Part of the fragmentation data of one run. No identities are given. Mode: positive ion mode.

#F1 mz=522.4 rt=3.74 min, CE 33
```
192.1, int 131
193.0, int 57
227.1, int 50
328.4, int 107
329.3, int 1000
330.2, int 164
331.2, int 50
503.4, int 182
504.5, int 411
505.4, int 244
```

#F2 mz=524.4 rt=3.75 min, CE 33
```
192.1, int 90
193.1, int 124
227.3, int 45
325.4, int 43
329.3, int 1000
330.2, int 699
331.3, int 147
332.3, int 71
459.4, int 51
504.6, int 377
505.4, int 576
506.4, int 241
507.5, int 53
```

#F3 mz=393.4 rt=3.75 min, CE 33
```
149.0, int 1000
149.9, int 666
167.0, int 152
167.9, int 174
185.1, int 372
201.1, int 117
203.0, int 515
213.1, int 231
215.1, int 73
227.0, int 129
231.3, int 361
261.1, int 524
262.0, int 121
273.3, int 321
279.1, int 160
280.1, int 309
303.1, int 124
333.3, int 81
349.2, int 76
353.1, int 137
357.1, int 100
360.2, int 67
361.2, int 87
373.6, int 74
374.5, int 503
375.7, int 228
376.5, int 84
384.0, int 185
```

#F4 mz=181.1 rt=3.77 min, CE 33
```
131.9, int 61
132.9, int 703
134.0, int 1000
135.0, int 236
163.0, int 159
```

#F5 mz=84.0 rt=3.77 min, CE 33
```
69.1, int 1
83.8, int 1000
```

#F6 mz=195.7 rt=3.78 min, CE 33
```
163.2, int 298
164.0, int 1000
177.1, int 50
181.7, int 53
```

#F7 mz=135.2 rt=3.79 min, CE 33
```
88.9, int 608
107.0, int 43
135.1, int 1000
```

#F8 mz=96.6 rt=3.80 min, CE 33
```
95.9, int 1000
97.0, int 886
```

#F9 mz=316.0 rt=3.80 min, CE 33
```
299.0, int 1000
```

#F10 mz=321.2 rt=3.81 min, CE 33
```
98.0, int 47
111.1, int 55
172.1, int 195
187.1, int 958
188.1, int 59
191.0, int 50
215.0, int 57
219.1, int 45
231.0, int 125
243.1, int 50
246.9, int 57
260.1, int 53
261.0, int 267
261.9, int 84
263.2, int 51
266.9, int 46
274.2, int 61
284.6, int 69
285.4, int 69
286.2, int 49
288.4, int 141
289.3, int 157
291.3, int 220
292.2, int 106
302.4, int 553
303.2, int 1000
304.2, int 116
307.1, int 48
```

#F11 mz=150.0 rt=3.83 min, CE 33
```
122.0, int 44
123.2, int 42
130.0, int 28
131.0, int 169
132.0, int 191
133.1, int 19
148.0, int 15
150.0, int 1000
```

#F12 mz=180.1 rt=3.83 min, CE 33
```
131.9, int 134
133.0, int 544
134.0, int 501
135.0, int 89
161.0, int 50
163.0, int 1000
```

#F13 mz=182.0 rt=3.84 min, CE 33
```
133.0, int 517
134.1, int 1000
135.1, int 395
136.1, int 49
148.9, int 41
149.9, int 77
163.0, int 59
163.9, int 105
```

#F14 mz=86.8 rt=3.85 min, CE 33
```
68.9, int 14
86.9, int 1000
```

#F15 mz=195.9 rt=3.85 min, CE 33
```
150.0, int 59
163.1, int 156
163.9, int 1000
179.1, int 41
```

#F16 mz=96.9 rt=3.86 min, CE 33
```
95.8, int 992
96.9, int 1000
```

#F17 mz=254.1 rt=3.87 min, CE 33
```
236.9, int 1000
```

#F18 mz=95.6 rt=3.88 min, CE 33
```
94.9, int 470
95.9, int 1000
```

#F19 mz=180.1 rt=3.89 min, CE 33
```
131.8, int 209
133.0, int 897
134.0, int 1000
134.9, int 213
147.9, int 49
160.8, int 63
162.2, int 144
163.1, int 629
```

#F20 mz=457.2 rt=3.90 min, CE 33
```
133.0, int 60
191.2, int 467
209.0, int 216
403.2, int 65
421.0, int 294
439.2, int 1000
```

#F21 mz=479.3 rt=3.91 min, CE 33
```
289.2, int 124
393.4, int 96
435.4, int 1000
436.4, int 220
460.5, int 75
```

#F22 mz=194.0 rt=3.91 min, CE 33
```
166.1, int 1000
167.1, int 107
```

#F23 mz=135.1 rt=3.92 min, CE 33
```
88.9, int 905
107.0, int 37
134.9, int 1000
```

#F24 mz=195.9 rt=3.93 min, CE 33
```
163.2, int 207
164.0, int 1000
166.1, int 132
167.1, int 651
168.1, int 67
177.0, int 51
178.0, int 46
181.6, int 52
```

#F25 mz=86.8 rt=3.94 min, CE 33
```
68.9, int 15
69.9, int 7
87.0, int 1000
```

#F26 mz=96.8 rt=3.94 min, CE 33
```
95.9, int 1000
96.9, int 785
```

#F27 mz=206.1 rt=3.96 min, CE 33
```
187.1, int 74
188.9, int 1000
```

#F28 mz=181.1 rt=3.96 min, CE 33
```
132.0, int 84
133.0, int 672
134.0, int 1000
135.0, int 253
162.0, int 42
162.9, int 151
```

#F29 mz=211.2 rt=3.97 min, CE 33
```
123.0, int 64
133.0, int 59
135.1, int 65
137.1, int 43
148.3, int 53
148.9, int 992
150.1, int 71
151.0, int 99
155.0, int 44
163.0, int 40
164.0, int 102
165.0, int 145
166.2, int 78
167.1, int 45
175.1, int 171
177.8, int 430
179.1, int 237
180.2, int 59
181.0, int 75
183.3, int 73
192.2, int 303
193.1, int 1000
194.2, int 144
196.0, int 50
197.1, int 49
```

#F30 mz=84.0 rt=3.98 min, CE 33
```
54.9, int 1
83.8, int 1000
```

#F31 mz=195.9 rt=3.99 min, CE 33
```
149.2, int 93
150.0, int 1000
163.0, int 239
163.9, int 436
```

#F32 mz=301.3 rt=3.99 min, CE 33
```
132.2, int 43
133.0, int 1000
133.9, int 799
270.2, int 64
271.2, int 91
```

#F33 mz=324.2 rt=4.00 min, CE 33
```
172.1, int 56
189.0, int 42
190.0, int 515
190.9, int 93
293.3, int 156
294.3, int 1000
295.3, int 258
```

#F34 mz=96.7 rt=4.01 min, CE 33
```
95.9, int 1000
96.9, int 777
```

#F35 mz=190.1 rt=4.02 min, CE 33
```
155.1, int 51
172.9, int 1000
```

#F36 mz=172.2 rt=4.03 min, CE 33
```
108.9, int 78
154.0, int 1000
155.1, int 92
```

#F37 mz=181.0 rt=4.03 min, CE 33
```
132.1, int 70
133.0, int 732
134.0, int 1000
135.0, int 195
149.0, int 41
161.9, int 48
162.9, int 246
```

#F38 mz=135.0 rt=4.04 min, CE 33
```
89.1, int 855
106.9, int 37
135.1, int 1000
```

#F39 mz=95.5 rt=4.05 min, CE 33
```
94.9, int 450
95.8, int 1000
```

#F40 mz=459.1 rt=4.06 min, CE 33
```
135.1, int 128
175.1, int 282
193.0, int 400
211.1, int 1000
423.2, int 156
441.1, int 122
```

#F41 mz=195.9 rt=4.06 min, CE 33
```
163.1, int 256
164.0, int 1000
177.1, int 48
178.1, int 50
181.6, int 48
```

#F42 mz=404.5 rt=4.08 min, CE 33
```
164.2, int 84
190.1, int 188
192.0, int 1000
193.1, int 97
368.4, int 145
386.5, int 983
387.5, int 197
```

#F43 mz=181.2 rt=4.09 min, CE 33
```
132.2, int 86
133.0, int 729
134.1, int 1000
135.1, int 281
148.9, int 53
162.0, int 58
163.1, int 663
```

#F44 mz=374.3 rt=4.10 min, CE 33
```
178.1, int 43
356.4, int 1000
```

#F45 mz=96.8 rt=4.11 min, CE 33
```
95.9, int 1000
96.9, int 777
```

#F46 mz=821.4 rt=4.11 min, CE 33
```
303.3, int 60
583.6, int 51
627.3, int 458
641.5, int 298
658.7, int 102
659.3, int 1000
789.5, int 68
803.4, int 310
```

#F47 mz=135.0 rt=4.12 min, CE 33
```
89.0, int 1000
135.0, int 938
```

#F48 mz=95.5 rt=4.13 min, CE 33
```
94.9, int 503
95.9, int 1000
```

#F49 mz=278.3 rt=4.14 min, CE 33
```
90.9, int 147
105.0, int 134
116.9, int 159
155.1, int 108
191.2, int 110
233.2, int 1000
234.3, int 183
```

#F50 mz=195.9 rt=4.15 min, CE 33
```
134.0, int 54
135.2, int 40
163.2, int 275
164.0, int 1000
177.0, int 53
178.0, int 78
181.8, int 54
```

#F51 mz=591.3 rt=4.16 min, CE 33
```
278.3, int 1000
```

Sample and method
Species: Nicotiana tabacum
Sample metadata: material: leaf; method: LC-MS positive ion mode, Thermo LTQ; strain: White Burley
Study: M-CMV infected Nicotiana tabacum
Repository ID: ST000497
